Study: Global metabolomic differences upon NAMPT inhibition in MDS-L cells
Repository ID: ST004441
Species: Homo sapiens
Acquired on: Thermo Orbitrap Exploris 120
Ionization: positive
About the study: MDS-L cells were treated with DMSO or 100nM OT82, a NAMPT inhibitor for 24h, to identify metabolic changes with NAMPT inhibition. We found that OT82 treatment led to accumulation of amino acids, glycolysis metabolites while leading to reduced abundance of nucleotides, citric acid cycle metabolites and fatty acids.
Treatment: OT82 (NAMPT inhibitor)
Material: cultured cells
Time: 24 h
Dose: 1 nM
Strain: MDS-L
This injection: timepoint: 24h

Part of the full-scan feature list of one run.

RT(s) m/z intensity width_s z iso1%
41 351.243 2.7e5 1 - -
41 152.071 2.7e5 1 - -
41 362.987 2.4e5 1 - -
41 323.012 2.3e5 2 - -
41 828.090 1.8e5 1 - -
41 326.014 1.5e5 3 - -
42 212.053 4.9e5 1 - -
42 176.066 4.5e5 1 - -
42 231.084 4.2e5 1 - -
42 200.975 4.0e5 1 - -
42 518.721 3.9e5 7 - -
42 231.972 3.8e5 1 - -
42 158.154 3.5e5 2 - -
42 434.032 3.2e5 1 - -
42 516.724 3.2e5 7 - -
42 438.780 3.2e5 7 - -
42 234.024 3.1e5 1 - -
42 436.783 3.1e5 7 - -
42 268.894 3.0e5 5 - -
42 243.183 3.0e5 1 - -
42 405.273 3.0e5 1 - -
42 174.014 2.6e5 1 - -
42 120.081 2.4e5 1 - -
42 166.934 2.3e5 5 - -
42 275.110 2.2e5 2 - -
42 349.183 2.1e5 2 - -
42 316.212 2.0e5 1 - -
42 142.026 1.9e5 2 - -
42 205.097 1.9e5 1 - -
42 334.479 1.9e5 1 - -
42 129.053 1.7e5 1 - -
42 380.821 1.7e5 5 - -
42 134.045 1.6e5 2 - -
42 403.862 1.6e5 1 - -
42 188.071 1.5e5 1 - -
42 474.739 1.5e5 6 - -
42 227.089 1.4e5 1 - -
42 135.003 1.4e5 1 - -
42 264.911 1.1e5 2 - -
42 358.821 4.7e5 4 - -
